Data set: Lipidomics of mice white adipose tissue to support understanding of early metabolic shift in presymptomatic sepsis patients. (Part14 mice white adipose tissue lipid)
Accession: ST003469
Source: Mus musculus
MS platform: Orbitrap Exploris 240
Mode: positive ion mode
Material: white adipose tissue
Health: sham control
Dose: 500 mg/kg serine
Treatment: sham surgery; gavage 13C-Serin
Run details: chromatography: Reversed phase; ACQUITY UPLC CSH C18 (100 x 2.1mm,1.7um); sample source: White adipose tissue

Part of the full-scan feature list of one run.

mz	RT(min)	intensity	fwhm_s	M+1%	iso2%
722.512	7.46	1.3e7	16	-	-
650.536	7.47	7.4e6	7	44	-
582.473	7.51	1.1e7	7	40	8
760.201	7.56	3.1e7	7	74	57
852.230	7.58	3.3e7	7	77	62
808.585	7.59	1.6e8	14	52	15
705.592	7.59	1.4e7	8	49	-
790.537	7.60	2.3e7	8	53	17
880.262	7.60	7.8e6	5	84	74
820.585	7.61	1.2e7	8	60	20
790.575	7.69	5.1e7	8	52	15
766.575	7.69	1.1e7	9	52	17
776.232	7.70	2.6e7	8	73	60
741.195	7.70	1.6e7	8	65	59
652.551	7.70	1.0e7	8	42	13
720.553	7.70	7.3e6	10	46	-
758.569	7.71	9.2e8	10	47	13
780.551	7.71	2.6e7	11	48	-
650.535	7.77	1.2e7	6	44	-
690.507	7.79	1.0e7	8	48	16
710.512	7.85	1.1e7	9	50	-
700.234	7.88	3.7e7	7	67	49
820.585	7.92	8.0e6	8	62	-
784.585	7.93	3.5e8	9	50	14
690.543	7.93	4.5e7	9	42	13
652.551	7.93	1.6e7	8	45	15
806.567	7.93	1.4e7	8	45	-
740.522	7.95	4.6e7	9	47	16
720.554	8.01	2.3e7	10	-	-
810.600	8.03	1.5e7	10	48	15
721.557	8.04	1.1e7	9	28	8
952.301	8.08	1.8e7	9	83	87
792.590	8.08	1.0e7	10	50	-
980.333	8.09	1.9e7	7	94	80
924.270	8.10	6.9e8	8	88	80
850.251	8.10	8.9e6	10	75	68
202.078	8.12	1.1e7	14	-	-
758.569	8.17	9.3e8	8	47	13
716.559	8.17	1.2e8	10	46	11
780.551	8.17	2.1e7	8	49	-
766.537	8.21	2.6e7	9	47	-
796.585	8.21	2.3e7	10	55	16
753.613	8.22	1.1e8	9	44	12
908.293	8.23	7.3e6	9	87	80
692.559	8.24	3.8e7	10	43	11
852.230	8.24	2.8e7	8	81	66
752.607	8.24	7.3e6	10	-	-
808.585	8.29	6.3e7	9	52	-
746.569	8.32	3.2e8	9	47	14
766.575	8.32	8.0e7	8	49	12
716.522	8.32	1.3e7	10	46	14
768.548	8.32	7.4e6	12	51	-
784.585	8.33	1.4e8	12	49	14
724.528	8.36	1.1e7	9	48	16
596.489	8.40	1.2e8	8	39	10
748.528	8.40	1.1e8	8	49	15
652.551	8.41	1.4e7	10	46	16
624.520	8.41	1.3e7	9	42	12
617.418	8.41	1.1e7	9	40	12
601.444	8.42	1.6e7	10	37	9
439.415	8.43	1.5e7	8	-	-
718.574	8.55	2.1e7	17	44	11
796.584	8.55	1.3e7	9	55	18
742.538	8.56	1.5e7	8	49	15
772.585	8.58	2.1e7	13	50	14
536.504	8.62	2.2e7	8	37	8
554.514	8.62	1.6e7	9	39	8
576.496	8.65	7.4e6	7	38	9
742.575	8.74	1.2e7	26	-	-
768.590	8.75	1.3e7	11	48	14
716.523	8.79	1.1e7	10	-	-
734.569	8.91	8.6e6	11	44	14
674.512	8.92	3.3e7	11	41	11
772.585	9.05	1.6e7	15	48	13
724.527	9.08	1.4e8	9	48	13
810.601	9.09	5.5e7	10	52	16
731.607	9.14	9.0e6	10	51	15
834.601	9.15	5.5e7	10	53	18
482.457	9.15	8.5e6	9	33	7
479.446	9.19	2.8e7	8	35	6
461.435	9.20	1.1e7	8	38	7
552.535	9.20	8.7e6	8	38	9
750.543	9.22	1.3e7	14	49	17
734.569	9.26	2.5e8	9	46	13
756.551	9.26	9.3e6	8	44	-
730.574	9.45	1.6e7	8	41	14
772.584	9.45	9.7e6	10	54	-
783.570	9.48	1.9e7	20	33	-
798.542	9.48	1.1e7	7	-	-
700.528	9.51	1.6e7	13	43	15
761.678	9.55	1.6e7	12	28	-
1151.862	9.55	7.9e6	14	-	-
760.585	9.56	4.9e9	12	47	13
818.279	9.56	5.8e7	10	-	-
202.078	9.57	3.2e7	10	-	-
820.278	9.58	3.7e7	10	-	-
760.727	9.59	7.6e6	8	-	-
764.597	9.60	2.5e7	12	24	-
760.467	9.60	1.2e7	12	51	-
819.280	9.61	4.6e7	10	-	-
